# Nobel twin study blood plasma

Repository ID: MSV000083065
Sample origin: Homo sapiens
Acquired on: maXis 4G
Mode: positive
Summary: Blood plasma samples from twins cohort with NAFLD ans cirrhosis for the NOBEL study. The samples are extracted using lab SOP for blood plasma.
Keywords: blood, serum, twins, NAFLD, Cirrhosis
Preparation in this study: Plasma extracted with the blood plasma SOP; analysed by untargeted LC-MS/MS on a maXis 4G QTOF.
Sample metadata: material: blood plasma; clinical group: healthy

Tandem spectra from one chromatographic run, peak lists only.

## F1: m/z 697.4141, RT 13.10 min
697.4099 237; 184.0732 1000; 125.0009 71; 86.0957 46

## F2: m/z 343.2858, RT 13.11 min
321.7120 89; 307.1605 69; 265.2757 94; 264.2670 468; 250.2501 90; 184.0730 1000; 125.0023 90; 113.0620 69; 83.0853 86; 81.0704 103

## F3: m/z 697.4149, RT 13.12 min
697.4153 229; 184.0730 1000; 124.9995 121

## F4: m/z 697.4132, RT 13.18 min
697.4120 117; 184.0733 1000; 124.9993 105

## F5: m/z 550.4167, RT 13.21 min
550.4158 1000; 548.4737 402; 298.3465 580; 197.1322 497; 185.1331 385; 145.1008 693; 143.0849 545; 131.0851 556; 119.0865 456; 111.0221 391

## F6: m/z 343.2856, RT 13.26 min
265.2729 96; 264.2686 661; 191.0034 56; 185.0764 88; 184.0743 1000; 151.1444 93; 123.0746 58; 101.0560 60; 99.1155 55; 86.0970 82

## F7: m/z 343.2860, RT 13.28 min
268.9010 48; 265.2751 128; 264.2679 581; 256.2709 77; 236.2331 73; 185.0799 66; 184.0732 1000; 124.9997 110; 119.0815 58; 109.0989 58

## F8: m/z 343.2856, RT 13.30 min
341.2613 153; 265.2728 135; 264.2695 625; 185.0738 54; 184.0734 1000; 137.1151 71; 115.0744 49; 113.0573 61; 109.0657 54; 86.0998 65

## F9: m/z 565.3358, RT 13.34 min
565.3326 1000; 563.4968 43; 563.4360 46; 562.4789 59; 327.3346 59; 310.3083 98; 283.2824 38; 282.2746 188; 193.0865 33; 184.0706 56

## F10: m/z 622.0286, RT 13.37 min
622.0295 1000; 558.0220 41; 540.0042 150; 477.9875 47; 455.9868 39; 393.9702 73; 331.9547 41; 269.9358 45; 267.9377 53; 229.9208 54

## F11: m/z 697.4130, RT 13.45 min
697.4139 431; 184.0741 1000; 124.9991 118; 86.0966 56

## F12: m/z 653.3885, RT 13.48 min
653.3881 1000; 618.4119 28; 607.3804 28; 345.1568 24; 313.1579 49; 301.1684 40; 267.1243 25; 267.0039 25; 265.2668 24; 140.9801 30

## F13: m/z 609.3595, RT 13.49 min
609.3597 1000; 607.5916 65; 607.4697 22; 607.2917 35; 606.6208 56; 589.5626 29; 563.3462 25; 310.3058 30; 197.0772 22; 99.0437 26

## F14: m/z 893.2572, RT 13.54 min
445.1198 147; 371.1013 276; 359.0274 245; 356.0689 234; 355.0715 1000; 299.0609 318; 285.0100 203; 266.9988 175; 239.0958 153; 223.0625 229

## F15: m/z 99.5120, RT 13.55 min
98.0056 83; 97.0098 1000; 89.0016 125; 88.0036 769; 79.0002 213

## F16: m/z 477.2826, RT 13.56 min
477.2795 1000; 475.3127 143; 307.0930 56; 271.1091 59; 269.1002 48; 205.0130 47; 137.9960 45; 123.0368 45; 101.0653 45; 81.0713 50

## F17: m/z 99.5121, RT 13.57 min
98.0049 134; 97.0088 798; 88.0040 1000; 76.9341 79

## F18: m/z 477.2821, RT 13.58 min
477.2821 1000; 419.2427 92; 405.2098 48; 363.1759 55; 237.1061 48; 184.0705 52; 177.9997 49; 153.0051 54; 140.0493 49; 123.0450 83

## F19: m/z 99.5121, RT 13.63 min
98.0068 870; 97.0107 678; 88.0040 1000; 83.0868 192; 81.0697 192; 79.9963 274; 78.9993 226

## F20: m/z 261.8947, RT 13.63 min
260.1012 575; 237.9953 438; 235.8928 975; 216.8878 675; 192.8701 1000; 175.9988 425; 171.1350 438; 155.1062 588; 152.9834 462; 115.9632 462

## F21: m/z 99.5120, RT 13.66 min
98.0055 232; 97.9902 66; 97.0104 1000; 89.0000 137; 88.0048 513; 79.9982 61; 78.9963 140

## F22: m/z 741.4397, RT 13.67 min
741.4394 351; 599.4980 42; 185.0766 48; 184.0735 1000; 124.9986 59; 86.0973 42

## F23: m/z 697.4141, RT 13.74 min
697.4149 326; 184.0730 1000; 124.9995 119

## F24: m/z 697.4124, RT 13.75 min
697.4120 281; 184.0726 1000; 124.9999 60

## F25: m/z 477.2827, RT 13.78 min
477.2825 1000; 435.3725 36; 419.2251 40; 307.1090 37; 234.0430 42; 221.1123 81; 220.0432 45; 198.0862 122; 185.1188 44; 184.0724 58

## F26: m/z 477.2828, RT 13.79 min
477.2811 1000; 475.3625 34; 388.2931 35; 365.1586 46; 359.1255 36; 275.0028 39; 249.1466 42; 207.0922 35; 132.0997 36; 123.0414 67

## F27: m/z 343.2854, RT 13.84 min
341.2627 78; 341.1614 155; 264.2692 512; 260.9065 73; 236.2403 109; 185.0866 106; 184.0722 1000; 182.0041 73; 125.0004 81; 95.0863 114

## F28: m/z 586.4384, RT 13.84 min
586.4419 884; 531.3825 149; 530.3721 323; 475.3148 249; 474.3136 1000; 418.2529 382; 363.1910 200; 362.1868 335; 306.1261 535; 250.0683 156

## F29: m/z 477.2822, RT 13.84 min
477.2851 1000; 475.2277 71; 419.2396 39; 366.1660 38; 337.2723 36; 309.1086 38; 214.0836 51; 123.0798 61; 123.0397 56; 114.0641 38

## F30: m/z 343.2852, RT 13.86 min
341.1575 419; 285.1333 156; 280.9047 147; 265.2699 368; 264.2674 925; 262.9024 210; 261.8955 189; 184.0738 1000; 157.0886 153; 104.1083 216

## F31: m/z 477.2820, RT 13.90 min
477.2827 1000; 475.3440 51; 475.2759 38; 461.3115 43; 419.2426 34; 390.2530 29; 363.1872 41; 279.1586 32; 163.0771 41; 155.0286 29

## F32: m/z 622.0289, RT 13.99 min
622.0287 1000; 619.4210 79; 558.0203 80; 540.0097 111; 478.9781 63; 475.9896 96; 457.9803 58; 393.9685 73; 309.9513 63; 287.9460 79

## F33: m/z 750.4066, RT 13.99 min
747.5753 96; 712.3861 218; 711.3818 680; 710.3829 448; 709.3829 905; 695.3433 137; 693.3514 158; 385.2697 100; 184.0738 1000; 125.0011 112

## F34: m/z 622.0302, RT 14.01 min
622.0292 1000; 619.4066 70; 619.3619 43; 558.0222 48; 541.0064 33; 540.0086 110; 477.9887 62; 413.9825 49; 393.9730 33; 316.9400 33

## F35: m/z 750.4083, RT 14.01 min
747.5795 70; 746.5994 76; 712.3793 168; 711.3799 687; 710.3829 524; 709.3815 1000; 695.3501 70; 693.3444 131; 331.1447 68; 184.0730 735

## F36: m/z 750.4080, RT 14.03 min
747.5807 65; 746.5834 87; 712.3812 179; 711.3765 545; 710.3862 480; 709.3799 1000; 693.3462 159; 331.1459 76; 184.0734 633; 86.0961 57

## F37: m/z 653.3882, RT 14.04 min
653.3862 1000; 651.3270 21; 632.6370 26; 619.0304 19; 365.1639 17; 315.1416 21; 265.2701 23; 264.2726 65; 231.0874 18; 123.0434 23

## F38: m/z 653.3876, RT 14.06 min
653.3853 1000; 632.6273 27; 596.4725 20; 403.1865 27; 315.1371 43; 264.2678 38; 257.1370 24; 209.0841 23; 184.0699 27; 99.0801 27

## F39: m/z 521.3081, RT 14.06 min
521.3112 1000; 300.0627 52; 282.2792 40; 268.2635 33; 225.0432 44; 223.0697 67; 184.0735 81; 167.0572 30; 149.0437 36; 119.0831 55

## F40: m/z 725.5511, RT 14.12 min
725.5559 290; 685.4319 78; 666.4853 84; 543.4889 93; 542.4852 107; 364.2588 82; 361.2706 183; 339.2919 85; 337.2753 105; 184.0731 1000

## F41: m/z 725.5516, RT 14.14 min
666.4808 51; 543.4922 103; 542.4919 146; 364.2613 148; 362.2738 63; 361.2735 459; 184.0743 1000; 146.9805 68; 125.0031 51; 86.0958 78

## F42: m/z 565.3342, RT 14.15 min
565.3351 1000; 562.5047 44; 431.2416 32; 311.3142 73; 310.3119 196; 309.3342 39; 309.3123 34; 282.2826 240; 281.2943 45; 123.1155 38

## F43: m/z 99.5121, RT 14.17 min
98.0080 233; 97.0102 1000; 88.9995 74; 88.0040 461; 84.9933 98; 78.9979 166

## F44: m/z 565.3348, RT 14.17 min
565.3349 1000; 562.2848 21; 439.1757 17; 311.3101 65; 310.3093 195; 283.2918 28; 282.2772 107; 281.2946 45; 210.1205 18; 124.0462 19

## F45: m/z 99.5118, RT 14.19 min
98.0110 102; 97.0088 1000; 92.9469 41; 88.0009 373; 78.9964 245

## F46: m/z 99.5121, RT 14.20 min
98.0081 209; 97.9676 89; 97.0100 1000; 88.0035 839; 84.9946 81; 84.0039 54; 80.9395 74; 79.9975 81; 79.9633 89; 78.9976 155

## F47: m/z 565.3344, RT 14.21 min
565.3356 1000; 327.3379 34; 310.3069 103; 309.3280 34; 283.2821 89; 282.2794 110; 281.2949 58; 278.0566 27; 193.0818 33; 182.0950 27

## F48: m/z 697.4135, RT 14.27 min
697.4117 744; 184.0733 1000; 125.0003 70

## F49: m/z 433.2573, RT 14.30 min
433.2566 1000; 431.3687 63; 329.1657 58; 220.1445 75; 187.1151 71; 185.0088 88; 163.0125 133; 121.1048 59; 110.1058 59; 99.0476 59

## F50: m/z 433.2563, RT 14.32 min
433.2578 1000; 431.3812 75; 392.1395 65; 373.1644 50; 357.1501 48; 165.0841 52; 160.0836 48; 125.9955 56; 121.1030 83; 97.0661 77

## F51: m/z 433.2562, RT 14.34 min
433.2564 1000; 431.3754 59; 386.9454 67; 366.1631 63; 191.0637 64; 189.0910 80; 184.0742 72; 182.8851 58; 163.1118 55; 105.0309 54

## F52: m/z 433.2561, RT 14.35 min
433.2579 1000; 363.2210 92; 341.1837 76; 315.2409 70; 221.0270 86; 173.1359 79; 164.9117 72; 132.0026 74; 99.0477 70; 86.0956 74

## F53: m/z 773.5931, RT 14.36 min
770.5942 56; 769.5922 106; 185.0750 109; 184.0732 1000; 124.9982 61

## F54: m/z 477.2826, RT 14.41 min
477.2852 1000; 391.1680 54; 361.2616 50; 327.1856 56; 323.1419 50; 305.1513 48; 197.0842 54; 195.0980 58; 181.0527 43; 101.0665 76

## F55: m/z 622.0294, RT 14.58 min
622.0259 1000; 619.4021 132; 559.5235 89; 540.0031 119; 477.9884 108; 282.2798 182; 274.9290 129; 243.9397 129; 236.2368 177; 228.9107 99

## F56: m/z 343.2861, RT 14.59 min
341.1586 211; 324.2196 129; 265.2736 299; 264.2710 860; 253.1490 126; 192.9615 104; 184.0739 1000; 125.0041 195; 123.0824 131; 82.0617 126

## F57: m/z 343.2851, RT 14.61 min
341.3547 99; 341.1460 94; 265.2729 109; 264.2675 504; 257.2663 126; 185.0854 91; 184.0729 1000; 124.9980 163; 88.0742 116; 86.0959 165

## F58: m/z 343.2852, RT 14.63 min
341.1519 102; 341.1173 84; 297.9672 84; 265.2661 100; 264.2649 500; 236.2315 133; 221.1422 89; 184.0730 1000; 163.0031 113; 85.1037 150

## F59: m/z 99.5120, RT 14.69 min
98.0068 257; 97.0097 1000; 89.0021 162; 88.0041 724; 78.9989 161

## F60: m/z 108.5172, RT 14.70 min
107.0089 78; 106.0136 614; 98.0131 160; 97.0092 1000; 93.9583 81; 92.9990 78; 88.0040 606; 79.9364 57; 79.0004 136; 77.9396 65

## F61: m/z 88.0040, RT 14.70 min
88.0037 1000; 83.9972 51; 79.9964 64; 78.9996 320

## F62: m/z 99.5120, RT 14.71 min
98.0070 270; 97.0094 1000; 89.0019 158; 88.0041 699; 78.9986 169

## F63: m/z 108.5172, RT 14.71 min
106.0150 345; 100.0125 142; 98.0119 759; 97.0098 1000; 96.0094 57; 89.0038 96; 88.0036 687; 84.0006 80; 79.0024 73; 76.9478 56

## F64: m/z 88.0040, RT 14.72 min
88.0049 1000; 84.9937 54; 84.0074 96; 78.9908 100; 76.9317 85; 75.1055 29; 74.9988 89

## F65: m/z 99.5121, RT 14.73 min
98.0061 191; 97.0092 1000; 89.0023 139; 88.0040 649; 78.9989 159

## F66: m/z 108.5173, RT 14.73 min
107.0170 140; 106.0144 140; 99.0142 74; 98.0132 1000; 97.0090 588; 96.0086 281; 89.0047 79; 88.0032 357; 87.0038 417; 75.9441 87

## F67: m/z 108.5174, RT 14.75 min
106.0119 120; 105.0165 98; 100.0142 62; 98.0124 207; 97.0097 231; 96.0093 350; 88.0032 149; 87.0038 1000; 78.9998 97; 74.9974 118

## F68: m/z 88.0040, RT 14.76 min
88.0025 1000; 86.0071 718; 78.0320 564; 76.9351 872

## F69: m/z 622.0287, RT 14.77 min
622.0306 1000; 540.0043 122; 477.9776 35; 413.9822 78; 393.9665 30; 331.9572 41; 269.9358 31; 266.9288 33; 250.9064 42; 245.9406 29

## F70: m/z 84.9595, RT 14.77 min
84.9587 1000

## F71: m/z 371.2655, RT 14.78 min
371.2634 1000; 344.3545 122; 337.9145 122; 331.9038 117; 264.2671 221; 198.9670 117; 162.9461 125; 124.0858 193; 104.1041 183; 86.0973 137

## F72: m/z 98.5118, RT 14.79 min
97.0089 260; 96.0092 701; 88.0037 105; 87.0039 1000; 82.9969 55; 77.9990 164

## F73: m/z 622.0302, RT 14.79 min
622.0278 1000; 540.0087 58; 393.9750 50; 373.9664 38; 351.9599 41; 331.9527 52; 309.9460 38; 274.9296 37; 269.9419 41; 245.9359 130

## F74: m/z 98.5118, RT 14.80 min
97.0101 113; 96.0093 709; 88.0051 73; 87.0038 1000; 77.9983 181

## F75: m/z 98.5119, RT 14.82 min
97.0099 100; 96.0092 831; 88.0043 52; 87.0040 1000; 77.9985 182

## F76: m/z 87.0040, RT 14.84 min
87.0038 1000; 84.0129 488; 78.9986 464; 77.0004 488

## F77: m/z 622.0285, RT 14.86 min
622.0290 1000; 558.0124 57; 540.0105 119; 477.9872 43; 475.9894 48; 393.9720 42; 287.9486 52; 267.9405 78; 245.9407 59; 212.9138 41

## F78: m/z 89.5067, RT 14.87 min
87.0039 1000; 77.9989 195

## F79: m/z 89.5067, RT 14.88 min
87.0040 1000; 82.9961 50; 77.9986 144

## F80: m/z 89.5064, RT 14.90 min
87.0040 1000; 77.9988 157

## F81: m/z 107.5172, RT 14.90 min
96.0085 209; 95.0115 461; 88.9521 67; 88.9332 223; 87.0031 459; 86.0058 1000; 82.9964 64; 81.9995 96; 77.9983 119; 77.0021 177

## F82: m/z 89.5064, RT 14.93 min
87.0040 1000; 77.9984 166

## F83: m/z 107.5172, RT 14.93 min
96.0086 318; 95.0108 561; 93.0184 63; 90.9000 65; 89.0059 74; 88.9321 163; 87.0049 215; 86.0068 1000; 84.0137 81; 77.0020 296

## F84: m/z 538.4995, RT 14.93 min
510.0258 139; 507.4973 1000; 498.9976 213; 498.7833 178; 498.5003 560; 489.8053 188; 395.4787 150; 363.7812 197; 347.1855 156; 95.0083 221

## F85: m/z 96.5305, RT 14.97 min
90.9474 57; 87.0039 1000; 86.0059 142; 81.9363 145; 77.9984 181

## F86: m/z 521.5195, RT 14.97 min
509.9985 645; 508.4876 295; 507.5045 724; 498.4910 1000; 489.4954 327; 480.4828 346; 449.1620 249; 430.7980 272; 302.8235 230; 283.3076 244

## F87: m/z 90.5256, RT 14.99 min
87.0042 1000; 82.9966 75; 77.9984 128

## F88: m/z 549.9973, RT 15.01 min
539.5042 82; 538.9971 84; 538.4981 910; 527.9871 146; 527.4879 208; 526.9930 1000; 526.4943 76; 519.0021 75; 133.9698 128; 115.9594 298

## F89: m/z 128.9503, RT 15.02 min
128.9536 1000; 113.9650 655; 111.9690 362; 97.0109 220; 90.9034 177; 89.9636 286; 89.9407 184; 88.0043 376; 84.9619 213; 77.9999 199
